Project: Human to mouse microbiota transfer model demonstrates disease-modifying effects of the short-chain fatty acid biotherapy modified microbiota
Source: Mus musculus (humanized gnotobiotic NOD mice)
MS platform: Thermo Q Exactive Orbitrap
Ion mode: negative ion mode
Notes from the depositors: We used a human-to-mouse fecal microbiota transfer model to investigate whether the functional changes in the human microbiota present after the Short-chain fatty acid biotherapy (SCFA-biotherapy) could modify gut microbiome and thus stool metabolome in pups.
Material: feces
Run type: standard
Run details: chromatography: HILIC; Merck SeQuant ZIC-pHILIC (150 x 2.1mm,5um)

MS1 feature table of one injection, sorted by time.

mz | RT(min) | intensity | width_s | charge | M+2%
388.4305 | 10.43 | 4.1e4 | 13 | - | -
714.4750 | 10.43 | 3.8e4 | 21 | - | -
261.1371 | 10.44 | 3.0e4 | 83 | - | -
715.4712 | 10.46 | 3.8e4 | 59 | - | -
117.0363 | 10.47 | 5.8e4 | 13 | - | -
116.0353 | 10.49 | 3.1e4 | 68 | - | -
353.8894 | 10.55 | 3.2e4 | 10 | - | -
629.9029 | 10.55 | 3.1e4 | 47 | - | -
403.8623 | 10.55 | 3.0e4 | 15 | - | -
611.9537 | 10.57 | 5.7e4 | 58 | - | -
548.8214 | 10.57 | 3.3e4 | 5 | - | -
353.8750 | 10.59 | 3.2e4 | 9 | - | -
1098.6462 | 10.60 | 2.9e4 | 43 | - | -
841.7107 | 10.63 | 3.5e4 | 10 | - | -
595.7851 | 10.65 | 3.1e4 | 7 | - | -
314.1245 | 10.68 | 1.2e5 | 37 | - | -
746.7442 | 10.68 | 4.9e4 | 39 | - | -
738.7579 | 10.68 | 2.9e4 | 13 | - | -
970.6767 | 10.68 | 2.9e4 | 10 | - | -
100.9911 | 10.71 | 4.2e4 | 32 | - | -
670.7565 | 10.71 | 3.7e4 | 15 | - | -
312.3933 | 10.71 | 3.6e4 | 44 | - | -
504.8587 | 10.73 | 2.9e4 | 23 | - | -
106.0410 | 10.74 | 8.3e4 | 7 | - | -
252.1241 | 10.74 | 4.9e4 | 30 | - | -
455.8202 | 10.74 | 3.4e4 | 48 | - | -
462.8702 | 10.76 | 6.3e4 | 39 | - | -
668.7608 | 10.76 | 3.9e4 | 5 | - | -
690.7573 | 10.79 | 4.6e4 | 49 | - | -
621.8081 | 10.79 | 3.2e4 | 10 | - | -
1114.6185 | 10.79 | 3.0e4 | 19 | - | -
717.9170 | 10.79 | 2.9e4 | 24 | - | -
461.9648 | 10.79 | 2.9e4 | 6 | - | -
732.7431 | 10.81 | 3.7e4 | 21 | - | -
485.8507 | 10.81 | 3.0e4 | 47 | - | -
138.9704 | 10.81 | 2.9e4 | 41 | - | -
902.6841 | 10.84 | 3.1e4 | 22 | - | -
461.8371 | 10.84 | 2.9e4 | 28 | - | -
100.9924 | 10.85 | 5.5e4 | 35 | - | -
618.8030 | 10.85 | 4.0e4 | 26 | - | -
145.0507 | 10.89 | 3.5e4 | 47 | - | -
100.9986 | 10.89 | 3.1e4 | 13 | - | -
292.8969 | 10.90 | 3.5e4 | 25 | - | -
754.7353 | 10.90 | 3.3e4 | 14 | - | -
568.8309 | 10.92 | 5.1e4 | 49 | - | -
726.7458 | 10.92 | 3.5e4 | 8 | - | -
353.8751 | 10.92 | 3.2e4 | 16 | - | -
459.8393 | 10.93 | 2.9e4 | 30 | - | -
147.0299 | 10.95 | 1.2e5 | 18 | - | -
788.7315 | 10.95 | 4.6e4 | 43 | - | -
173.0090 | 10.95 | 4.0e4 | 13 | - | -
473.8585 | 10.97 | 4.2e4 | 21 | - | -
106.0409 | 10.97 | 4.1e4 | 20 | - | -
435.8457 | 10.98 | 3.2e4 | 45 | - | -
353.8903 | 10.98 | 3.0e4 | 29 | - | -
348.3874 | 11.00 | 6.8e4 | 73 | - | -
100.9783 | 11.00 | 4.7e4 | 8 | - | -
99.0451 | 11.00 | 2.9e4 | 23 | - | -
774.7279 | 11.00 | 2.9e4 | 12 | - | -
825.7273 | 11.03 | 4.6e4 | 55 | - | -
381.8686 | 11.03 | 3.9e4 | 25 | - | -
765.7233 | 11.03 | 3.2e4 | 32 | - | -
451.8440 | 11.03 | 2.9e4 | 25 | - | -
146.0458 | 11.05 | 5.5e4 | 11 | - | -
841.7101 | 11.05 | 4.8e4 | 16 | - | -
660.7981 | 11.05 | 3.5e4 | 18 | - | -
462.8451 | 11.06 | 4.0e4 | 7 | - | -
398.8615 | 11.06 | 3.7e4 | 37 | - | -
864.7160 | 11.06 | 3.3e4 | 27 | - | -
860.6983 | 11.06 | 3.2e4 | 7 | - | -
100.9925 | 11.08 | 5.2e4 | 13 | - | -
771.7388 | 11.08 | 4.4e4 | 22 | - | -
504.3253 | 11.08 | 3.4e4 | 8 | - | -
325.9039 | 11.08 | 3.0e4 | 26 | - | -
337.3896 | 11.08 | 2.9e4 | 7 | - | -
626.7770 | 11.09 | 4.6e4 | 20 | - | -
384.8744 | 11.09 | 3.9e4 | 19 | - | -
597.3861 | 11.09 | 2.9e4 | 18 | - | -
210.0805 | 11.11 | 4.0e4 | 14 | - | -
373.8843 | 11.12 | 8.5e4 | 67 | - | -
473.8582 | 11.12 | 3.9e4 | 16 | - | -
524.8283 | 11.12 | 3.8e4 | 30 | - | -
701.7499 | 11.12 | 3.7e4 | 8 | - | -
548.8186 | 11.16 | 4.1e4 | 35 | - | -
826.7244 | 11.17 | 3.0e4 | 10 | - | -
587.8016 | 11.19 | 5.9e4 | 33 | - | -
406.8589 | 11.19 | 4.8e4 | 17 | - | -
418.3573 | 11.20 | 3.7e4 | 31 | - | -
375.8683 | 11.22 | 1.1e5 | 57 | - | -
738.7565 | 11.22 | 4.5e4 | 31 | - | -
462.8440 | 11.22 | 3.2e4 | 9 | - | -
707.7628 | 11.24 | 2.9e4 | 6 | - | -
874.6942 | 11.25 | 3.3e4 | 4 | - | -
100.9782 | 11.27 | 5.7e4 | 18 | - | -
368.3837 | 11.27 | 5.2e4 | 16 | - | -
701.7489 | 11.27 | 4.5e4 | 9 | - | -
106.0410 | 11.28 | 6.8e4 | 3 | - | -
673.7638 | 11.28 | 3.8e4 | 51 | - | -
337.3902 | 11.28 | 3.2e4 | 9 | - | -
495.8360 | 11.30 | 6.4e4 | 32 | - | -
785.7236 | 11.30 | 4.1e4 | 11 | - | -
212.0751 | 11.30 | 3.0e4 | 109 | - | -
248.8950 | 11.30 | 2.9e4 | 31 | - | -
542.8053 | 11.31 | 4.5e4 | 28 | - | -
752.7382 | 11.31 | 4.3e4 | 21 | - | -
489.8242 | 11.31 | 3.6e4 | 16 | - | -
799.7264 | 11.31 | 3.5e4 | 40 | - | -
85.9995 | 11.31 | 2.9e4 | 37 | - | -
946.6595 | 11.33 | 6.1e4 | 94 | - | -
229.9352 | 11.33 | 5.5e4 | 60 | - | -
617.7742 | 11.33 | 4.2e4 | 47 | - | -
93.0451 | 11.33 | 3.7e4 | 10 | - | -
597.3865 | 11.33 | 3.7e4 | 10 | - | -
685.7755 | 11.35 | 6.5e4 | 18 | - | -
654.7850 | 11.35 | 5.2e4 | 46 | - | -
100.9942 | 11.35 | 5.2e4 | 15 | - | -
504.3251 | 11.35 | 3.8e4 | 9 | - | -
818.7067 | 11.36 | 7.5e4 | 22 | - | -
821.7156 | 11.36 | 5.7e4 | 7 | - | -
207.9535 | 11.36 | 3.3e4 | 8 | - | -
573.7945 | 11.38 | 8.4e4 | 27 | - | -
442.8541 | 11.38 | 6.8e4 | 18 | - | -
439.8488 | 11.38 | 6.6e4 | 21 | - | -
402.8719 | 11.38 | 5.2e4 | 36 | - | -
501.8182 | 11.38 | 3.0e4 | 57 | - | -
758.7511 | 11.39 | 5.8e4 | 7 | - | -
682.7676 | 11.39 | 5.7e4 | 38 | - | -
431.8673 | 11.39 | 5.5e4 | 27 | - | -
453.8497 | 11.39 | 5.5e4 | 39 | - | -
512.8222 | 11.39 | 5.0e4 | 12 | - | -
746.7447 | 11.39 | 5.0e4 | 9 | - | -
765.7247 | 11.39 | 4.9e4 | 9 | - | -
1036.6477 | 11.39 | 4.4e4 | 53 | - | -
601.8005 | 11.39 | 4.0e4 | 47 | - | -
425.8426 | 11.41 | 8.8e4 | 43 | - | -
545.8118 | 11.41 | 8.5e4 | 17 | - | -
246.9419 | 11.41 | 5.2e4 | 9 | - | -
668.7701 | 11.41 | 4.5e4 | 8 | - | -
704.7561 | 11.41 | 4.3e4 | 11 | - | -
726.7445 | 11.41 | 3.9e4 | 4 | - | -
115.0036 | 11.41 | 3.0e4 | 39 | - | -
401.3690 | 11.42 | 1.0e5 | 9 | - | -
562.7968 | 11.42 | 8.8e4 | 130 | - | -
353.8768 | 11.42 | 8.7e4 | 7 | - | -
1014.6667 | 11.42 | 7.3e4 | 110 | - | -
640.7801 | 11.42 | 7.0e4 | 39 | - | -
511.8104 | 11.42 | 6.5e4 | 29 | - | -
345.3791 | 11.42 | 6.4e4 | 12 | - | -
507.8344 | 11.42 | 6.3e4 | 35 | - | -
169.9288 | 11.42 | 5.2e4 | 20 | - | -
100.9965 | 11.42 | 4.6e4 | 23 | - | -
300.8951 | 11.42 | 4.2e4 | 40 | - | -
167.9317 | 11.44 | 1.0e5 | 88 | - | -
189.9426 | 11.44 | 7.5e4 | 22 | - | -
1030.6389 | 11.44 | 5.4e4 | 15 | - | -
100.9920 | 11.44 | 4.5e4 | 7 | - | -
94.9845 | 11.44 | 3.2e4 | 11 | - | -
628.7696 | 11.45 | 1.3e5 | 257 | - | -
368.8702 | 11.45 | 1.1e5 | 12 | - | -
440.8866 | 11.45 | 1.0e5 | 331 | - | -
579.8107 | 11.45 | 9.1e4 | 9 | - | -
590.8113 | 11.45 | 8.7e4 | 84 | - | -
589.9105 | 11.45 | 5.4e4 | 9 | - | -
398.3608 | 11.45 | 5.2e4 | 37 | - | -
140.0716 | 11.45 | 5.1e4 | 109 | - | -
473.3094 | 11.45 | 5.0e4 | 7 | - | -
320.9021 | 11.45 | 4.8e4 | 11 | - | -
696.7688 | 11.45 | 4.5e4 | 13 | - | -
127.8973 | 11.47 | 1.2e5 | 306 | - | -
734.7329 | 11.47 | 9.0e4 | 20 | - | -
802.7385 | 11.47 | 7.8e4 | 22 | - | -
292.9119 | 11.47 | 6.2e4 | 11 | - | -
205.1595 | 11.47 | 6.1e4 | 15 | - | -
396.9215 | 11.47 | 5.4e4 | 16 | - | -
184.9605 | 11.47 | 5.3e4 | 11 | - | -
693.7641 | 11.47 | 5.2e4 | 28 | - | -
531.8086 | 11.47 | 4.6e4 | 44 | - | -
141.0555 | 11.47 | 3.5e4 | 16 | - | -
145.9837 | 11.49 | 1.1e5 | 22 | - | -
284.2676 | 11.49 | 8.2e4 | 17 | - | -
329.8831 | 11.49 | 4.7e4 | 15 | - | -
450.8158 | 11.49 | 4.2e4 | 11 | - | -
181.0483 | 11.50 | 1.3e5 | 10 | - | -
840.6976 | 11.50 | 1.2e5 | 94 | - | -
818.7069 | 11.50 | 9.0e4 | 23 | - | -
419.8723 | 11.50 | 8.8e4 | 10 | - | -
395.8534 | 11.50 | 7.0e4 | 16 | - | -
481.8410 | 11.50 | 6.4e4 | 10 | - | -
312.3928 | 11.50 | 5.2e4 | 11 | - | -
290.0291 | 11.50 | 5.1e4 | 13 | - | -
226.0569 | 11.50 | 4.9e4 | 20 | - | -
287.0121 | 11.50 | 4.7e4 | 7 | - | -
145.9786 | 11.52 | 1.1e5 | 208 | - | -
379.8806 | 11.52 | 1.0e5 | 18 | - | -
646.7730 | 11.52 | 7.2e4 | 21 | - | -
220.1788 | 11.52 | 5.8e4 | 33 | - | -
182.9231 | 11.52 | 5.8e4 | 27 | - | -
188.9312 | 11.52 | 5.8e4 | 15 | - | -
228.2048 | 11.52 | 5.1e4 | 15 | - | -
295.4052 | 11.52 | 5.0e4 | 9 | - | -
